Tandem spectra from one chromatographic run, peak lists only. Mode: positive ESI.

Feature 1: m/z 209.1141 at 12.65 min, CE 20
strong (>30%): 166.063 121.028 73.950 43.018 41.038
medium (5-30%): 75.108

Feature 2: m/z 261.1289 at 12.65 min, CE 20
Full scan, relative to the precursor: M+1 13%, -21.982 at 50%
strong (>30%): 261.128 179.179 155.002 103.945 55.054
medium (5-30%): 180.958 120.948 56.072

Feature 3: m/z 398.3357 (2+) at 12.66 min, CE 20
strong (>30%): 264.265 184.072 45.033
medium (5-30%): 381.225 292.237 287.052 133.084 132.090 121.101 121.064 86.095 71.085 67.054 63.044

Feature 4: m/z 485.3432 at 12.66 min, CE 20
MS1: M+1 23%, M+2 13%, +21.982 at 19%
strong (>30%): 205.104 89.060 45.033
medium (5-30%): 255.208 245.192 231.841 217.032 194.190 186.031 175.115 107.084 106.071 45.040
weak (<5%): 59.031

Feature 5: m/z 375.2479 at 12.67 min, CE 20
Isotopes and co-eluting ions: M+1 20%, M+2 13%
strong (>30%): 375.249
medium (5-30%): 317.176 296.128 292.995 261.142 245.045 227.076 224.052 216.063 145.098 109.101

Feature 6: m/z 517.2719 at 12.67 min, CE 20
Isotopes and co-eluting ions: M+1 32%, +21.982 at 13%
strong (>30%): 517.270 342.246 341.241
medium (5-30%): 466.269 436.216 433.161 426.318 364.041 338.265 293.185 236.054 168.121 146.060 60.080

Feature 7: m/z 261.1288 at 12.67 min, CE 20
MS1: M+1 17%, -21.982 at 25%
strong (>30%): 261.129 202.961 199.003 55.017
medium (5-30%): 257.032 73.006

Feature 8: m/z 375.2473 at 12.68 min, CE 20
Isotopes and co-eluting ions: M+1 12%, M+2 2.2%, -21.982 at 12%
strong (>30%): 375.247
medium (5-30%): 323.220 317.173 278.216 215.181 191.107 55.053 41.038
weak (<5%): 317.195 314.163 279.821 212.245 207.076 131.086

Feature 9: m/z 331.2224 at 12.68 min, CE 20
strong (>30%): 331.226 240.270 205.160 194.153 164.925 161.094 135.077 91.048 58.064 41.038
medium (5-30%): 296.354 223.132

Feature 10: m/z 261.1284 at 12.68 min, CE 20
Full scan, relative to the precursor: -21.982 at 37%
strong (>30%): 261.127 150.980 105.067 67.055 55.053
medium (5-30%): 176.074 154.934

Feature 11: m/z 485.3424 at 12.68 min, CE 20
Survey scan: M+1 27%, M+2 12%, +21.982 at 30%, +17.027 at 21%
strong (>30%): 441.319 429.206 427.319 353.289 291.232 257.984 192.972 165.087 43.054
medium (5-30%): 315.948 192.869 125.000 89.913 48.907

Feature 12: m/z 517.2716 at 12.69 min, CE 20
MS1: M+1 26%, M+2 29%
strong (>30%): 517.271 408.866 374.223 341.245 325.274 131.035 58.065
medium (5-30%): 501.132 499.315 489.950 449.468 428.034 276.345 205.129

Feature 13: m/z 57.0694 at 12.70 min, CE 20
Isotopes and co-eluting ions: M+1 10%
strong (>30%): 56.942

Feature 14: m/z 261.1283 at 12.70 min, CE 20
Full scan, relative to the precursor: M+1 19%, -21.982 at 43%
strong (>30%): 261.128 117.070 45.032
medium (5-30%): 117.121

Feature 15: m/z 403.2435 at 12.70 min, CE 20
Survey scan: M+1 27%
strong (>30%): 403.246 377.113 284.261 266.104 261.132 229.135 221.135 184.073
medium (5-30%): 336.660 171.873 168.854 114.093

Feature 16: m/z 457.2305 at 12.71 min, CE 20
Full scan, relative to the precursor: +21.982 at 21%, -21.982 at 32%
strong (>30%): 457.228 415.151 213.159 211.074 181.123 119.084 102.943 67.054
medium (5-30%): 361.269 320.189 299.050 265.271 210.012 130.985

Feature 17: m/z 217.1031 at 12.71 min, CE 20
strong (>30%): 217.101 156.664 63.249 50.666

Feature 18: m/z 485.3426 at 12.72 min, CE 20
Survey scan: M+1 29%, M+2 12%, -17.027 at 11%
strong (>30%): 342.324 315.177 291.225 271.149 203.108 165.111 95.083 85.099 61.038 45.039
medium (5-30%): 485.342 366.998 164.082 102.045

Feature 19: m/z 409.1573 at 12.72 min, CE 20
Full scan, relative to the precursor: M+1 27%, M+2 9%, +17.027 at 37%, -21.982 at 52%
strong (>30%): 409.158 348.985 264.265 249.113 217.125 213.928 204.990 201.164 187.008 185.072 184.071 69.071 57.071 56.050

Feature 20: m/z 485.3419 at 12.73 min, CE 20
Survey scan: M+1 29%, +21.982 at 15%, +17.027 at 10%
strong (>30%): 434.838 426.315 426.155 424.099 345.212 335.260 326.952 304.173 283.202 207.097 95.048 45.032 43.056
medium (5-30%): 197.224

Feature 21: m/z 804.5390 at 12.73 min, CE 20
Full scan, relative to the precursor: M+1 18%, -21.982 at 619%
strong (>30%): 804.547 802.667 184.072
medium (5-30%): 742.956 624.560 618.564 606.357 601.500 315.125 228.098 210.099 204.031 146.982 72.088

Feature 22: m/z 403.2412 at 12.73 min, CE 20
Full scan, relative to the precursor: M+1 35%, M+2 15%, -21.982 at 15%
strong (>30%): 403.239 386.228 371.765 307.232 276.094 246.826 184.071 163.011 161.093 126.020 43.019
medium (5-30%): 186.038

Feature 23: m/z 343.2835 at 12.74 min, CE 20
strong (>30%): 265.266 264.262 262.258 262.142 184.069 168.990 161.133 124.997 96.091 81.072 79.053 60.080 55.053
medium (5-30%): 122.038

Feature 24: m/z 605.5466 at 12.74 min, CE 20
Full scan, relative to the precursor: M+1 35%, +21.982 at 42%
strong (>30%): 605.543 603.526 470.151 448.172 442.974 439.109 318.060 278.238 250.118 213.159 57.072
medium (5-30%): 329.067 265.993 91.968

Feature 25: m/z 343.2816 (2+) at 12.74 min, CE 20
strong (>30%): 546.376 301.864 283.261 247.237 236.235 191.140 158.060 124.999 123.042 57.069 45.033 43.017 41.040 40.026

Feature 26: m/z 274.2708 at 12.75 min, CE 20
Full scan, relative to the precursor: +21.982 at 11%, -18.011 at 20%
strong (>30%): 274.271 233.125 200.069
medium (5-30%): 217.099 55.933

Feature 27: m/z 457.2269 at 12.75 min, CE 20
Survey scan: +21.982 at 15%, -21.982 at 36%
strong (>30%): 457.229 436.835 426.318 343.259 287.232 281.147 271.162 245.224 183.115 171.118 162.945 91.051 55.057 45.033

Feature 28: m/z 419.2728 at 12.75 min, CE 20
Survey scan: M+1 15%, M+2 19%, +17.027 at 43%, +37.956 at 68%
strong (>30%): 419.272 217.033 43.054
medium (5-30%): 409.318 245.184 225.019 219.172 206.094 199.016 187.146 121.099 98.935 81.072 45.034

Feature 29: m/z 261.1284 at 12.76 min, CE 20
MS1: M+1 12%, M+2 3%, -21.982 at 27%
strong (>30%): 261.131 206.967 177.051 117.932 105.975 76.932 53.038
medium (5-30%): 161.146 149.029

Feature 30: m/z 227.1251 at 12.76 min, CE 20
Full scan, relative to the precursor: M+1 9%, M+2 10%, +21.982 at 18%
strong (>30%): 185.132 156.055 51.022 46.037
medium (5-30%): 182.012

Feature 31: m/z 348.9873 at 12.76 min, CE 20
strong (>30%): 348.992 333.278 315.194 291.023 204.075 137.027 122.036
medium (5-30%): 222.195 81.893 57.878 43.944

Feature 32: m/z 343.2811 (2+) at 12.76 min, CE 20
strong (>30%): 281.250 236.235 187.153 184.077 165.070 138.089 123.115 84.046 57.069 56.058 44.013
medium (5-30%): 282.274 137.917 92.999

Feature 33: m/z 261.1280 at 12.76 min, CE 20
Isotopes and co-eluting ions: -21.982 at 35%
strong (>30%): 261.128 169.033 57.072 55.934
medium (5-30%): 180.958 101.021 58.069

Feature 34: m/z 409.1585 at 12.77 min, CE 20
strong (>30%): 264.268 184.072 57.069 43.054
medium (5-30%): 409.163 312.254 203.991 195.065 121.066 112.955 98.984 82.067 68.056 44.048

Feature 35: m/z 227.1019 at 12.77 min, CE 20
strong (>30%): 114.088 45.033 44.059
medium (5-30%): 220.638 175.919 109.786 105.336 75.026 74.840 50.744

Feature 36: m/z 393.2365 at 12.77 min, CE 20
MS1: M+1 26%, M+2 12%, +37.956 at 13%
strong (>30%): 361.221 334.688 297.220 265.270 264.266 263.255 216.981 184.071 155.007 114.136 57.070 43.054
medium (5-30%): 166.058 98.984

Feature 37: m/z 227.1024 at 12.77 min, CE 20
strong (>30%): 71.047 70.064 58.030
medium (5-30%): 197.185 128.627 96.567 45.518

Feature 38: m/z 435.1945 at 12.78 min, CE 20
strong (>30%): 388.210 355.895 338.278 337.268 280.142 270.015 259.165 247.965 247.095 245.224 181.971 173.021 155.008 95.080

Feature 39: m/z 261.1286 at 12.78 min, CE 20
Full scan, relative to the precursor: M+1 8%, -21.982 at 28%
strong (>30%): 261.130 156.994
medium (5-30%): 113.151 83.894 64.034

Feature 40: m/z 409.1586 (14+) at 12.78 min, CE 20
strong (>30%): 409.158 265.270 264.270 184.071 170.993 155.012 55.053
medium (5-30%): 350.983 233.118 195.118 178.117 166.976 125.004 42.034

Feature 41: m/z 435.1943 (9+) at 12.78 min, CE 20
strong (>30%): 437.191 338.274 259.164 237.988 155.008 57.070 55.054
medium (5-30%): 376.279 355.185 299.185 120.964 116.995 98.983 93.072

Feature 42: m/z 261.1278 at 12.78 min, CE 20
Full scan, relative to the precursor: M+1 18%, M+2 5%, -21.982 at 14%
strong (>30%): 261.130 150.977 71.079
medium (5-30%): 151.932

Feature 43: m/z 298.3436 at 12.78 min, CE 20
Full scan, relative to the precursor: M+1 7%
strong (>30%): 298.343 167.071 156.134 138.125 71.061 57.068 41.037
medium (5-30%): 269.220 238.186 168.054 157.107

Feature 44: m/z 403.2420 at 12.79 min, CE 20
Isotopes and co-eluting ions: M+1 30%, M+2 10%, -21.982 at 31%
strong (>30%): 403.241 55.052
medium (5-30%): 386.307 385.206 358.124 354.800 337.009 283.259 184.073 141.019 122.951 121.063 58.064 43.058

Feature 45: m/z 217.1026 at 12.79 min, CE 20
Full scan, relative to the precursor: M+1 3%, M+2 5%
strong (>30%): 192.289 118.605 103.021 89.415 55.051 41.048

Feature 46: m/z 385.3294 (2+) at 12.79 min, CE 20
strong (>30%): 264.265 184.072 105.067 84.087 71.085 67.054 55.054 45.033
medium (5-30%): 387.214 324.223 266.139 264.953 231.029 57.069

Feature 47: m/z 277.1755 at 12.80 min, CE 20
strong (>30%): 277.177 111.054 107.084
medium (5-30%): 208.161 184.071

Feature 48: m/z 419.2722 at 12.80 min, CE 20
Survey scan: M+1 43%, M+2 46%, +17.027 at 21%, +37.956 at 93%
strong (>30%): 419.275
medium (5-30%): 371.761 315.999 238.088 218.901 218.189 126.021 81.033 52.999
weak (<5%): 314.280 289.083 274.041 269.893 166.077

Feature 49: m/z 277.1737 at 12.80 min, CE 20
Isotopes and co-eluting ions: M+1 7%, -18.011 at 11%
strong (>30%): 277.174 251.077 233.048 176.982 156.089 128.998 119.084 43.054 41.043
medium (5-30%): 270.327 249.107 107.946 61.039

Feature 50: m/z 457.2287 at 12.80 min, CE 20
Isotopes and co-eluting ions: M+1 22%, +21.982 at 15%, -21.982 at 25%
strong (>30%): 457.232 427.313 426.268 337.264 319.220 287.231 284.168 281.150 229.120 170.024 146.058 121.099 55.055
medium (5-30%): 105.070

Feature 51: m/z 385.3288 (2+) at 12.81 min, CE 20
strong (>30%): 770.318 265.267 264.265 184.071 166.090 71.086 55.053 41.038
medium (5-30%): 367.238 316.136 304.098 262.250 121.100 55.928

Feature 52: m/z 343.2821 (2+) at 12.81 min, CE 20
strong (>30%): 283.117 262.071 261.181 211.023 197.010 184.070 175.041 145.026 82.066 70.073 67.040 57.069 55.055 52.689

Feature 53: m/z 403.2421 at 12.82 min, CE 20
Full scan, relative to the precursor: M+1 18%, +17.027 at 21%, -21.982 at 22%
strong (>30%): 403.244 282.864 199.088 162.946 57.069 55.054 43.053
medium (5-30%): 401.350 390.030 281.034 190.901 170.061

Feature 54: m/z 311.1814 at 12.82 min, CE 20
strong (>30%): 311.181 293.171 266.183 265.180 257.197 133.881 125.085 123.046 97.078 72.043 58.075 57.069 55.054 45.032

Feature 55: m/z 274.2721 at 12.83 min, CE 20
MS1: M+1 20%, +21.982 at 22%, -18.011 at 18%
strong (>30%): 274.272 173.131 130.978 70.066 67.057
medium (5-30%): 201.168 186.961 172.885 153.942

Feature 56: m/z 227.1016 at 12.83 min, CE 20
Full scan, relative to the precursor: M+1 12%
strong (>30%): 95.085 56.964 45.034
medium (5-30%): 111.044

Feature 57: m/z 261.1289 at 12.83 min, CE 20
strong (>30%): 216.141 178.976 113.945
medium (5-30%): 232.053 200.255 181.877 166.927 99.970 66.438 46.798

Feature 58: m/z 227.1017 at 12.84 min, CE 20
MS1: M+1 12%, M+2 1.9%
strong (>30%): 114.063 95.049 83.085 81.068 57.070 51.939 45.032 43.053
medium (5-30%): 194.907 149.155

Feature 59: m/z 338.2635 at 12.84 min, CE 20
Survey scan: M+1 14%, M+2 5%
strong (>30%): 338.263
medium (5-30%): 321.320 288.156 236.926 225.075 189.005 184.075 183.893 116.963 55.054
weak (<5%): 329.358 111.998

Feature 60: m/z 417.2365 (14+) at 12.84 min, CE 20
strong (>30%): 419.272 419.175 317.232 312.289 263.017 247.244 155.007 131.084 55.055
medium (5-30%): 419.074 315.224 239.235 71.085 41.837

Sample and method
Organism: Homo sapiens
MS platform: Bruker TIMS tof MS
Study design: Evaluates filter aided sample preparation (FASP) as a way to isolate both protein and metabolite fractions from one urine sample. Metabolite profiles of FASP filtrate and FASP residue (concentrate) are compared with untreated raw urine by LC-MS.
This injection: extract: FASP residue (concentrate); material: urine; chromatography: Reversed phase; Bruker Intensity Solo 1.8 C18-2 (2.1 × 100 mm 1.8 μm 90 Å)
Title: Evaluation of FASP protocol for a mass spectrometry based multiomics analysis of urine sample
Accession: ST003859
